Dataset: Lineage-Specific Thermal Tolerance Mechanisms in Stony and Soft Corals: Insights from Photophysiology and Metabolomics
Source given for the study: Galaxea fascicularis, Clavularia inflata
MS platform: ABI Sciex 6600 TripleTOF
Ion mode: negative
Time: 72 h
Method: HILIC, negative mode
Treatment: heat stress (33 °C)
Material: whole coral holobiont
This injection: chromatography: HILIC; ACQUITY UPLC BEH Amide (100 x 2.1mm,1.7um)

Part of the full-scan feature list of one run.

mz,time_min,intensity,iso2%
313.1122,4.87,1.2e4,-
316.0862,4.87,8.1e3,-
289.0681,4.87,7.9e3,-
215.0316,4.87,6.0e3,-
237.0897,4.87,5.8e3,-
440.1417,4.87,4.2e3,-
180.0628,4.87,3.6e3,-
216.0328,4.87,3.6e3,-
274.0591,4.87,3.2e3,-
291.0653,4.87,3.1e3,-
89.0240,4.87,2.3e3,-
264.0536,4.87,2.2e3,-
296.1332,4.87,1.7e3,-
547.1628,4.87,1.7e3,-
116.0712,4.88,2.8e4,-
265.1465,4.88,1.8e4,-
258.0819,4.88,4.7e3,15
278.9798,4.88,3.2e3,-
462.0890,4.88,2.9e3,-
657.2148,4.88,2.5e3,-
505.1421,4.89,8.3e3,32
469.1658,4.90,1.8e4,5
303.0641,4.90,6.7e3,-
202.0527,4.91,1.9e3,-
358.1970,4.93,2.0e3,-
268.0929,4.94,2.0e4,-
474.2182,4.94,2.8e3,-
295.1172,4.95,7.3e3,-
250.0828,4.95,3.0e3,-
367.1359,4.95,2.3e3,-
158.1186,4.95,1.8e3,-
119.0344,4.96,1.5e4,-
247.0625,4.96,1.3e4,-
233.0467,4.96,5.0e3,-
223.0079,4.96,4.9e3,-
307.0818,4.96,3.2e3,-
402.1142,4.97,6.2e3,34
632.2943,4.97,2.4e3,-
180.0657,4.97,2.0e3,-
430.2286,4.97,1.9e3,-
405.1954,4.98,4.9e3,-
456.2905,4.99,4.9e3,-
158.0447,4.99,2.2e3,-
315.0376,5.01,1.7e3,-
449.2008,5.04,7.0e3,-
193.0713,5.05,2.9e3,-
372.2118,5.05,1.8e3,-
114.0558,5.06,1.4e4,-
244.0923,5.06,4.3e3,-
415.1270,5.06,3.0e3,-
214.0718,5.06,1.9e3,-
612.3700,5.07,2.9e4,-
353.9873,5.07,6.8e3,-
223.0809,5.07,3.3e3,-
613.3606,5.08,2.5e4,-
648.3444,5.08,4.1e3,37
114.9356,5.08,3.9e3,-
163.0603,5.08,3.5e3,-
304.0324,5.11,9.1e3,-
642.1764,5.12,3.3e3,-
259.0127,5.12,2.0e3,-
158.0814,5.13,7.7e3,-
116.9296,5.13,5.7e3,-
194.9047,5.13,4.3e3,-
367.1032,5.13,3.8e3,-
172.0969,5.13,2.3e3,-
468.1064,5.15,2.7e4,3
679.2998,5.15,8.7e3,10
259.1638,5.15,3.1e3,-
667.1320,5.15,2.3e3,-
361.0056,5.15,1.9e3,-
245.1491,5.16,1.0e4,-
405.1116,5.16,7.1e3,-
200.0917,5.16,4.3e3,-
319.1846,5.16,4.2e3,-
321.1648,5.16,2.7e3,-
233.0766,5.16,1.9e3,-
316.0858,5.17,4.1e3,-
691.3580,5.17,2.0e3,-
668.3137,5.18,2.8e4,13
441.1386,5.18,4.9e3,-
402.1107,5.18,2.2e3,-
289.0673,5.18,2.2e3,-
253.0914,5.19,3.2e4,-
315.1281,5.19,1.1e4,-
476.2313,5.19,1.1e4,-
514.2590,5.19,9.8e3,9
313.1113,5.19,4.2e3,-
628.3604,5.19,3.1e3,-
260.1056,5.19,2.7e3,-
440.1402,5.19,2.7e3,-
442.2265,5.19,2.4e3,-
493.1998,5.19,2.4e3,-
487.2468,5.19,2.2e3,-
515.1727,5.19,2.1e3,-
387.1864,5.19,2.0e3,-
167.0198,5.20,7.5e3,-
452.1090,5.20,2.8e3,-
443.2400,5.20,2.2e3,-
229.0810,5.21,2.6e3,-
361.1699,5.21,1.8e3,-
295.1164,5.22,1.3e4,-
396.1238,5.22,2.8e3,-
566.2529,5.22,2.6e3,-
417.1245,5.22,2.0e3,-
428.1381,5.23,9.7e3,-
402.1953,5.23,3.7e3,-
782.3424,5.23,3.1e3,13
488.1603,5.23,2.5e3,-
675.3695,5.23,2.4e3,-
251.1269,5.23,2.0e3,-
491.1342,5.24,2.3e4,-
406.9954,5.24,3.9e3,-
154.9462,5.24,2.0e3,-
464.1143,5.24,1.8e3,-
344.1798,5.24,1.7e3,-
256.0914,5.25,4.5e3,-
455.0819,5.25,3.1e3,-
172.9570,5.25,2.5e3,-
194.9043,5.27,5.1e3,-
339.9017,5.28,3.5e3,-
388.0985,5.28,2.6e3,61
618.2775,5.29,2.0e3,-
344.0066,5.30,1.4e4,-
348.0542,5.30,1.3e4,-
569.2470,5.30,8.0e3,-
374.2020,5.30,6.1e3,-
673.2275,5.30,5.8e3,-
307.0765,5.30,5.2e3,-
326.0736,5.30,4.5e3,-
329.0576,5.30,4.4e3,-
243.3121,5.30,4.1e3,-
270.0772,5.30,3.9e3,-
266.0614,5.30,3.4e3,-
510.2312,5.30,2.7e3,-
347.0582,5.30,2.3e3,-
150.0555,5.31,3.1e4,-
611.2265,5.31,3.0e4,-
226.0712,5.31,1.7e4,-
200.0916,5.31,1.1e4,-
182.0811,5.31,7.9e3,-
167.0579,5.31,6.7e3,-
168.0652,5.31,5.3e3,-
437.0703,5.31,4.5e3,-
742.4058,5.31,4.2e3,-
527.1229,5.31,2.9e3,-
185.0677,5.31,1.8e3,-
641.3469,5.32,2.0e3,-
419.0619,5.33,4.1e3,-
205.0821,5.33,2.9e3,-
396.1242,5.33,2.8e3,-
337.9035,5.34,5.9e3,-
264.0533,5.35,6.9e3,-
330.1171,5.38,2.4e3,-
254.8641,5.39,2.6e3,-
183.1239,5.39,2.5e3,-
358.1961,5.40,2.6e3,-
418.8101,5.40,1.7e3,-
234.1333,5.42,2.2e3,-
472.0011,5.42,1.8e3,-
354.9131,5.43,3.1e3,-
141.0664,5.43,2.2e3,-
473.9839,5.43,2.0e3,-
436.7764,5.44,1.6e4,-
396.8416,5.44,1.1e4,-
734.6713,5.44,3.5e3,-
192.9565,5.44,2.4e3,-
496.8005,5.44,2.3e3,-
272.9678,5.44,2.3e3,-
396.9749,5.44,2.0e3,-
392.8774,5.45,3.3e4,-
252.8914,5.45,2.9e4,30
296.8868,5.45,2.8e4,-
350.8678,5.45,2.5e4,33
434.7968,5.45,2.3e4,-
394.8654,5.45,2.3e4,-
432.8121,5.45,2.2e4,-
158.9701,5.45,2.1e4,-
310.9328,5.45,2.0e4,27
408.9084,5.45,1.8e4,33
448.8434,5.45,1.7e4,42
490.8537,5.45,1.5e4,83
298.8617,5.45,1.4e4,-
530.7876,5.45,1.3e4,-
630.7504,5.45,1.1e4,-
588.8292,5.45,1.0e4,96
116.9588,5.45,9.6e3,-
506.8853,5.45,8.3e3,48
574.6927,5.45,7.4e3,-
352.9424,5.45,6.7e3,-
634.7131,5.45,6.4e3,-
512.6825,5.45,5.5e3,-
494.8212,5.45,5.2e3,-
299.0007,5.45,5.1e3,25
688.7933,5.45,5.0e3,-
392.7997,5.45,4.2e3,-
610.6582,5.45,4.0e3,-
686.8057,5.45,4.0e3,-
674.6488,5.45,3.7e3,34
314.9786,5.45,3.5e3,-
